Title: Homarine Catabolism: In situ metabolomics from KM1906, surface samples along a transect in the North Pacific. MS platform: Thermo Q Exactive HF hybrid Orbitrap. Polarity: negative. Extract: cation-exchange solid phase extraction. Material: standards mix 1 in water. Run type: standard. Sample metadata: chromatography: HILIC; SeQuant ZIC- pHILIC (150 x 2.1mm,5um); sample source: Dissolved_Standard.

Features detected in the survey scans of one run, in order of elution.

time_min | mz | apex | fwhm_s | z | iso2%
17.19 | 325.185 | 1.0e5 | 87 | - | -
17.21 | 138.970 | 9.0e4 | 25 | - | -
17.21 | 119.034 | 7.0e4 | 6 | - | -
17.24 | 203.128 | 6.5e4 | 14 | - | -
17.24 | 389.834 | 6.0e4 | 10 | - | -
17.27 | 194.939 | 1.3e5 | 20 | - | -
17.27 | 473.283 | 1.1e5 | 73 | - | -
17.27 | 185.118 | 9.9e4 | 18 | - | -
17.27 | 175.097 | 5.7e4 | 11 | - | -
17.28 | 61.017 | 1.1e5 | 8 | - | -
17.28 | 224.930 | 8.5e4 | 23 | - | -
17.28 | 155.946 | 7.8e4 | 9 | - | -
17.28 | 201.113 | 7.5e4 | 75 | - | -
17.28 | 134.972 | 7.4e4 | 21 | - | -
17.28 | 290.903 | 6.5e4 | 8 | - | -
17.28 | 160.892 | 5.3e4 | 6 | - | -
17.30 | 226.875 | 1.8e5 | 22 | - | -
17.30 | 206.163 | 7.0e4 | 8 | - | -
17.31 | 129.018 | 2.4e5 | 201 | - | -
17.31 | 262.953 | 2.1e5 | 37 | - | -
17.31 | 386.833 | 1.1e5 | 18 | - | -
17.31 | 220.936 | 8.1e4 | 24 | - | -
17.31 | 166.957 | 6.3e4 | 11 | - | -
17.33 | 232.924 | 2.6e5 | 51 | - | -
17.36 | 161.082 | 6.8e4 | 11 | - | -
17.36 | 144.975 | 6.1e4 | 10 | - | -
17.37 | 100.985 | 3.8e5 | 311 | - | -
17.37 | 61.115 | 1.5e5 | 65 | - | -
17.37 | 212.131 | 1.1e5 | 21 | - | -
17.37 | 155.107 | 7.0e4 | 10 | - | -
17.39 | 392.865 | 1.0e5 | 31 | - | -
17.39 | 414.876 | 9.0e4 | 13 | - | -
17.39 | 186.158 | 7.3e4 | 44 | - | -
17.39 | 159.893 | 7.2e4 | 30 | - | -
17.39 | 392.836 | 7.2e4 | 6 | - | -
17.39 | 293.176 | 7.0e4 | 7 | - | -
17.39 | 201.077 | 5.9e4 | 16 | - | -
17.39 | 249.977 | 5.3e4 | 8 | - | -
17.41 | 65.013 | 4.7e5 | 4 | - | -
17.41 | 92.024 | 4.0e5 | 5 | - | -
17.41 | 148.051 | 3.9e5 | 9 | - | -
17.41 | 122.035 | 3.5e5 | 7 | - | -
17.41 | 66.009 | 3.5e5 | 7 | - | -
17.41 | 131.035 | 3.3e5 | 7 | - | -
17.41 | 134.035 | 3.1e5 | 9 | - | -
17.41 | 120.056 | 3.1e5 | 13 | - | -
17.41 | 81.045 | 2.7e5 | 8 | - | -
17.41 | 121.051 | 2.7e5 | 8 | - | -
17.41 | 159.067 | 2.6e5 | 4 | - | -
17.41 | 107.024 | 2.2e5 | 6 | - | -
17.41 | 86.024 | 2.1e5 | 4 | - | -
17.41 | 123.055 | 2.1e5 | 12 | - | -
17.41 | 82.040 | 2.1e5 | 15 | - | -
17.41 | 147.067 | 2.1e5 | 4 | - | -
17.41 | 108.019 | 1.9e5 | 12 | - | -
17.41 | 186.078 | 1.9e5 | 6 | - | -
17.41 | 177.077 | 1.3e5 | 28 | - | -
17.41 | 202.073 | 1.3e5 | 8 | - | -
17.41 | 172.062 | 1.3e5 | 10 | - | -
17.41 | 119.024 | 1.2e5 | 7 | - | -
17.41 | 166.061 | 1.1e5 | 7 | - | -
17.41 | 146.035 | 1.1e5 | 13 | - | -
17.41 | 160.051 | 9.8e4 | 14 | - | -
17.41 | 146.071 | 9.3e4 | 14 | - | -
17.41 | 152.046 | 8.8e4 | 6 | - | -
17.41 | 169.123 | 7.9e4 | 69 | - | -
17.41 | 198.078 | 7.5e4 | 9 | - | -
17.41 | 116.024 | 6.8e4 | 6 | - | -
17.41 | 144.056 | 6.1e4 | 13 | - | -
17.41 | 84.019 | 5.9e4 | 6 | - | -
17.42 | 135.055 | 7.6e4 | 18 | - | -
17.42 | 120.971 | 6.6e4 | 17 | - | -
17.42 | 197.957 | 5.9e4 | 11 | - | -
17.44 | 339.200 | 8.4e4 | 5 | - | -
17.44 | 182.009 | 6.4e4 | 6 | - | -
17.45 | 224.878 | 4.1e5 | 113 | - | -
17.45 | 111.936 | 2.1e5 | 34 | - | -
17.45 | 308.855 | 1.6e5 | 59 | - | -
17.45 | 136.941 | 1.2e5 | 42 | - | -
17.45 | 212.016 | 1.1e5 | 20 | - | -
17.45 | 102.063 | 8.0e4 | 12 | - | -
17.45 | 119.034 | 7.8e4 | 7 | - | -
17.45 | 185.118 | 6.4e4 | 10 | - | -
17.45 | 184.985 | 5.9e4 | 6 | - | -
17.45 | 99.008 | 5.3e4 | 7 | - | -
17.47 | 96.976 | 3.9e5 | 6 | - | -
17.48 | 151.039 | 6.5e4 | 22 | - | -
17.48 | 118.008 | 6.2e4 | 16 | - | -
17.48 | 159.029 | 6.0e4 | 13 | - | -
17.50 | 366.927 | 1.6e5 | 116 | - | -
17.50 | 235.870 | 9.3e4 | 12 | - | -
17.50 | 396.970 | 8.8e4 | 33 | - | -
17.50 | 270.889 | 5.8e4 | 12 | - | -
17.51 | 162.955 | 3.3e5 | 27 | - | -
17.51 | 125.928 | 1.0e5 | 11 | - | -
17.51 | 189.113 | 9.8e4 | 29 | - | -
17.51 | 93.017 | 7.4e4 | 11 | - | -
17.51 | 392.835 | 7.3e4 | 9 | - | -
17.51 | 113.060 | 6.4e4 | 28 | - | -
17.53 | 316.869 | 2.4e5 | 9 | - | -
17.53 | 244.900 | 2.3e5 | 16 | - | -
17.53 | 138.940 | 1.7e5 | 24 | - | -
17.53 | 315.808 | 9.8e4 | 59 | - | -
17.53 | 389.833 | 7.3e4 | 28 | - | -
17.53 | 460.834 | 5.9e4 | 11 | - | -
17.54 | 240.896 | 2.6e5 | 11 | - | -
17.54 | 270.926 | 1.4e5 | 17 | - | -
17.54 | 378.844 | 1.2e5 | 14 | - | -
17.54 | 98.955 | 9.5e4 | 17 | - | -
17.54 | 72.008 | 6.4e4 | 6 | - | -
17.56 | 139.937 | 4.7e5 | 97 | - | -
17.56 | 65.013 | 3.2e5 | 4 | - | -
17.56 | 145.051 | 2.7e5 | 4 | - | -
17.56 | 394.846 | 2.0e5 | 7 | - | -
17.56 | 311.856 | 1.9e5 | 24 | - | -
17.56 | 420.843 | 1.6e5 | 15 | - | -
17.56 | 228.871 | 1.2e5 | 53 | - | -
17.56 | 266.882 | 1.1e5 | 13 | - | -
17.56 | 478.790 | 1.1e5 | 7 | - | -
17.56 | 342.866 | 1.1e5 | 16 | - | -
17.56 | 500.772 | 1.1e5 | 5 | - | -
17.56 | 522.755 | 7.8e4 | 6 | - | -
17.56 | 138.970 | 7.8e4 | 20 | - | -
17.56 | 108.019 | 7.7e4 | 9 | - | -
17.56 | 348.903 | 7.0e4 | 9 | - | -
17.56 | 490.783 | 5.6e4 | 12 | - | -
17.57 | 136.947 | 3.2e5 | 60 | - | -
17.57 | 372.971 | 2.0e5 | 13 | - | -
17.57 | 164.951 | 1.5e5 | 22 | - | -
17.57 | 141.937 | 1.4e5 | 50 | - | -
17.57 | 200.986 | 1.3e5 | 30 | - | -
17.57 | 61.017 | 1.3e5 | 5 | - | -
17.57 | 341.109 | 8.3e4 | 16 | - | -
17.57 | 95.975 | 7.8e4 | 30 | - | -
17.57 | 219.175 | 7.1e4 | 6 | - | -
17.59 | 282.856 | 2.7e5 | 15 | - | -
17.59 | 252.915 | 1.5e5 | 9 | - | -
17.59 | 299.259 | 9.7e4 | 8 | - | -
17.60 | 203.869 | 9.9e4 | 134 | - | -
17.60 | 74.024 | 7.9e4 | 41 | - | -
17.60 | 351.860 | 6.9e4 | 13 | - | -
17.62 | 221.009 | 7.1e4 | 21 | - | -
17.62 | 155.107 | 6.1e4 | 12 | - | -
17.64 | 134.035 | 2.6e5 | 4 | - | -
17.64 | 148.051 | 2.4e5 | 4 | - | -
17.64 | 105.045 | 2.2e5 | 4 | - | -
17.64 | 394.974 | 1.7e5 | 25 | - | -
17.64 | 227.048 | 1.0e5 | 23 | - | -
17.64 | 147.066 | 1.0e5 | 10 | - | -
17.64 | 185.082 | 8.9e4 | 23 | - | -
17.64 | 386.833 | 6.5e4 | 9 | - | -
17.64 | 165.040 | 6.2e4 | 8 | - | -
17.65 | 97.040 | 6.7e4 | 6 | - | -
17.65 | 214.189 | 5.3e4 | 6 | - | -
17.68 | 116.933 | 3.7e5 | 7 | - | -
17.68 | 177.040 | 7.2e4 | 21 | - | -
17.68 | 244.976 | 6.5e4 | 6 | - | -
17.70 | 209.975 | 1.3e5 | 14 | - | -
17.70 | 212.971 | 1.0e5 | 16 | - | -
17.71 | 257.925 | 7.6e4 | 36 | - | -
17.71 | 120.971 | 6.1e4 | 15 | - | -
17.73 | 96.976 | 4.3e5 | 16 | - | -
17.73 | 226.875 | 1.7e5 | 18 | - | -
17.73 | 414.876 | 8.8e4 | 13 | - | -
17.73 | 160.892 | 8.6e4 | 24 | - | -
17.76 | 316.847 | 8.9e4 | 10 | - | -
17.76 | 113.023 | 6.2e4 | 7 | - | -
17.77 | 392.864 | 8.6e4 | 8 | - | -
17.77 | 185.118 | 7.3e4 | 10 | - | -
17.77 | 161.081 | 5.6e4 | 8 | - | -
17.79 | 96.976 | 3.8e5 | 7 | - | -
17.79 | 339.904 | 9.6e4 | 45 | - | -
17.79 | 189.040 | 6.3e4 | 6 | - | -
17.80 | 99.019 | 5.7e4 | 8 | - | -
17.82 | 237.124 | 9.1e4 | 49 | - | -
17.82 | 436.858 | 5.6e4 | 7 | - | -
17.82 | 199.007 | 5.4e4 | 12 | - | -
17.84 | 205.072 | 7.0e4 | 31 | - | -
17.84 | 100.039 | 6.5e4 | 28 | - | -
17.85 | 329.030 | 2.9e5 | 13 | - | -
17.85 | 89.990 | 8.2e4 | 43 | - | -
17.85 | 320.896 | 7.0e4 | 17 | - | -
17.85 | 351.861 | 6.8e4 | 7 | - | -
17.85 | 93.017 | 6.0e4 | 6 | - | -
17.85 | 138.970 | 5.9e4 | 12 | - | -
17.87 | 116.933 | 3.8e5 | 45 | - | -
17.87 | 146.024 | 8.2e4 | 23 | - | -
17.87 | 88.047 | 5.6e4 | 14 | - | -
17.88 | 144.056 | 8.2e4 | 8 | - | -
17.88 | 61.009 | 5.7e4 | 11 | - | -
17.88 | 185.082 | 5.3e4 | 6 | - | -
17.90 | 68.013 | 4.2e5 | 17 | - | -
17.90 | 136.051 | 3.6e5 | 8 | - | -
17.90 | 163.062 | 3.1e5 | 9 | - | -
17.90 | 92.024 | 3.0e5 | 8 | - | -
17.90 | 122.035 | 2.8e5 | 4 | - | -
17.90 | 134.035 | 2.7e5 | 8 | - | -
17.90 | 105.045 | 2.6e5 | 9 | - | -
17.90 | 157.051 | 2.1e5 | 5 | - | -
17.90 | 133.051 | 2.0e5 | 5 | - | -
